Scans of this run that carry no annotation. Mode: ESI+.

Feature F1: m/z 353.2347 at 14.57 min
mass: 56.9642,321.2088,339.2191
I(rel): 15,51,100

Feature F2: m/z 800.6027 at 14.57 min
mass: 60.0803,86.0957,124.9990,184.0725,185.0757
I(rel): 3,13,8,100,12

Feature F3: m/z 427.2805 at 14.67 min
mass: 55.0537,57.0695,74.0524,86.0958,161.0282,184.0712,198.9672,365.8132,411.3238,427.2808
I(rel): 6,6,4,6,14,8,6,5,5,100

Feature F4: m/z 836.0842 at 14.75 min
mass: 60.0803,86.0957,124.9990,184.0725,185.0758
I(rel): 3,15,9,100,13

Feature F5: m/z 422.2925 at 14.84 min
mass: 84.9590,376.2888,392.2819,394.2975,408.3130,412.3082,422.2924
I(rel): 13,12,10,100,3,6,24

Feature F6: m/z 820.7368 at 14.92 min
mass: 57.0694,60.0803,67.0537,71.0723,71.0850,81.0692,86.0957,95.0848,124.9990,146.9809,184.0725,185.0758,186.0769,637.5154
I(rel): 4,3,3,2,2,4,22,4,10,16,100,10,3,4

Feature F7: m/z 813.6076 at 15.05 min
mass: 60.0803,86.0957,87.0991,124.9990,184.0726,185.0759,186.0771
I(rel): 4,16,3,10,100,21,13

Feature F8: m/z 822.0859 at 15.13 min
mass: 60.0802,71.0724,86.0957,124.9991,163.0148,184.0726,185.0759,506.3614,526.3297
I(rel): 3,5,32,13,3,100,14,4,6

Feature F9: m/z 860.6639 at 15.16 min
mass: 60.0805,86.0958,119.9547,124.9993,152.0703,184.0724,185.0759,577.8087
I(rel): 5,15,5,6,5,100,9,5

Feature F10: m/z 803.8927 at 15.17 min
mass: 86.0957,124.9987,184.0724,185.0758
I(rel): 17,7,100,7

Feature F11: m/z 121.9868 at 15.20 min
mass: 57.9344,59.9400,75.9448,79.0536,94.0645,107.0722,107.9707
I(rel): 100,6,2,4,2,3,17

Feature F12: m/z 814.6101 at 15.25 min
mass: 60.0803,86.0957,87.0990,124.9990,184.0726,185.0759,186.0771
I(rel): 3,15,2,9,100,19,8

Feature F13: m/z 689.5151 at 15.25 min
mass: 123.0794,184.0726,457.4405,689.5145
I(rel): 4,12,5,100

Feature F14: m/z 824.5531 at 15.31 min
mass: 60.0803,71.0724,86.0957,124.9991,162.9549,184.0725,185.0749,376.4542,631.4073
I(rel): 5,3,30,8,19,100,2,2,2

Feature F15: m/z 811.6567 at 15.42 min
mass: 60.0803,86.0957,87.0991,124.9990,146.9810,184.0726,185.0759
I(rel): 3,15,2,6,5,100,15

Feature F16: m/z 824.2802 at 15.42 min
mass: 56.0492,60.0805,71.0725,86.0957,95.0849,124.9990,162.9550,184.0726,185.0759,765.4869
I(rel): 2,3,3,28,3,8,20,100,8,3

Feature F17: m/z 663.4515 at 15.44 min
mass: 55.0281,57.0697,71.0726,86.0960,104.1067,124.9989,180.9557,198.9676,251.0457,282.2530,327.0775,337.2036,383.1399,439.1327,439.2021,495.2643,502.3312,551.3273,607.3901
I(rel): 3,21,4,16,3,3,3,5,3,2,20,4,52,3,65,100,4,36,13

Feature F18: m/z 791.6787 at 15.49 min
mass: 60.0803,86.0958,104.1063,124.9990,184.0726,185.0760,186.0771,187.0802,262.2518
I(rel): 5,18,3,10,100,24,25,6,5

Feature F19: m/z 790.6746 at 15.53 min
mass: 60.0802,86.0957,87.0991,124.9990,184.0724,185.0757,186.0769,187.0802
I(rel): 3,17,4,9,100,33,25,3

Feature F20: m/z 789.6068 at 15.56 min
mass: 60.0803,86.0957,87.0990,124.9990,184.0725,185.0758,186.0770
I(rel): 3,13,3,8,100,24,10

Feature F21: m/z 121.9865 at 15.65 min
mass: 57.9343,59.9400,75.9447,79.0536,94.0643,107.0721,107.9707
I(rel): 100,6,2,5,3,4,16

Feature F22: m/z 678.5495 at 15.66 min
mass: 60.0803,86.0957,87.0991,104.1063,124.9990,184.0725,185.0758,186.0770,187.0802
I(rel): 4,14,5,2,7,100,43,38,5

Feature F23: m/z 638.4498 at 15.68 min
mass: 55.0539,67.0538,69.0694,79.0537,81.0694,83.0850,93.0692,146.9809,280.2627,474.4647,492.4749,514.4572,638.4486
I(rel): 2,2,2,2,2,2,2,59,4,5,2,100,22

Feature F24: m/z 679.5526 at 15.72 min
mass: 86.0957,87.0993,124.9985,155.1766,184.0721,185.0755,186.0760,321.2084,321.9747,339.2185,371.1500
I(rel): 15,4,5,3,100,29,20,5,4,4,4

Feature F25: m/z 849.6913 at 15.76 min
mass: 57.0695,60.0802,67.0538,81.0694,86.0957,95.0848,98.9835,124.9990,184.0725,185.0756,849.6898
I(rel): 2,3,3,4,18,4,2,8,100,12,6

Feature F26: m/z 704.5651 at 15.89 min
mass: 60.0803,86.0957,87.0991,124.9991,184.0725,185.0758,186.0770,187.0802
I(rel): 3,14,5,7,100,40,35,4

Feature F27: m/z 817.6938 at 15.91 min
mass: 60.0802,86.0957,87.0993,124.9991,184.0726,185.0758,186.0771,187.0802
I(rel): 3,18,3,9,100,15,15,4

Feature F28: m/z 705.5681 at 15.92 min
mass: 60.0806,86.0956,87.0992,124.9993,184.0724,185.0757,186.0769,187.0802
I(rel): 4,18,6,7,100,47,46,11

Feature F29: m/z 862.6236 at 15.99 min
mass: 60.0806,86.0960,124.9992,184.0727,252.2677,264.2676,282.2780,520.5058
I(rel): 3,18,9,100,6,57,7,6

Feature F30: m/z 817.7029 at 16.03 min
mass: 60.0803,86.0957,87.0991,124.9990,184.0725,185.0758,186.0771
I(rel): 4,16,2,9,100,15,8

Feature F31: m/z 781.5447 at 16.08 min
mass: 60.0802,86.0956,87.0989,124.9990,146.9808,184.0725,185.0757,186.0771
I(rel): 4,17,3,8,4,100,24,13

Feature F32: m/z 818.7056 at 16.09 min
mass: 57.0694,60.0803,71.0723,86.0957,87.0990,124.9990,146.9810,184.0726,185.0759,186.0771
I(rel): 3,4,3,21,3,11,4,100,18,10

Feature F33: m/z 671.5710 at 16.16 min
mass: 60.0803,81.0694,86.0957,95.0849,104.1063,124.9989,161.1313,184.0725,250.2527,303.2289,339.8514,369.3481,488.4824
I(rel): 4,3,15,3,4,7,2,100,8,19,2,3,3

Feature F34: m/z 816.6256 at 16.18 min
mass: 60.0803,86.0957,87.0991,124.9990,184.0725,185.0758
I(rel): 4,15,2,10,100,13

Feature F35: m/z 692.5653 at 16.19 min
mass: 60.0803,86.0957,87.0990,124.9990,184.0725,185.0757,186.0771,187.0798
I(rel): 3,13,5,8,100,40,34,5

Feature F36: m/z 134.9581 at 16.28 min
mass: 56.9643,57.9343,58.9422,70.9798,74.9748,75.9447,76.9526,79.0536,84.9590,88.9901,91.0534,93.0691,95.0483,103.0056,104.9474,107.0003,121.0158,125.0107
I(rel): 100,5,11,91,3,4,3,4,4,43,2,2,4,2,3,21,4,3

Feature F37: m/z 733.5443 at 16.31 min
mass: 60.0802,86.0957,87.0991,124.9989,127.0031,184.0725,185.0758,186.0770,187.0798
I(rel): 4,18,5,9,2,100,38,28,4

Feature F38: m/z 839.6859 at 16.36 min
mass: 55.0537,56.0492,57.0694,60.0804,71.0724,83.0848,85.1003,86.0957,87.0991,95.0845,104.1064,124.9989,146.9809,147.9842,184.0725,185.0758,186.0770,187.0795,392.4016,535.6116,560.1213,655.6157,656.6229,698.4565,780.6127,837.9885
I(rel): 3,3,4,4,4,3,2,46,9,2,5,10,32,2,100,24,13,3,3,2,2,5,21,2,6,2

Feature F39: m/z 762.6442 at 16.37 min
mass: 60.0803,86.0957,87.0992,124.9991,184.0726,185.0758,186.0770,187.0801
I(rel): 4,19,3,8,100,28,17,2

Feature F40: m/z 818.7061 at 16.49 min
mass: 60.0803,71.0725,86.0957,87.0991,124.9990,146.9806,162.9550,184.0725,185.0757,186.0770
I(rel): 4,2,20,3,8,3,3,100,24,15

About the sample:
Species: Homo sapiens
Mass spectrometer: Orbitrap Fusion Lumos
Run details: method: C18 HSS T3, positive mode; extract: cold ethanol protein precipitation; material: plasma (NIST RM 8231 suite); group: suite 1 material B
Project: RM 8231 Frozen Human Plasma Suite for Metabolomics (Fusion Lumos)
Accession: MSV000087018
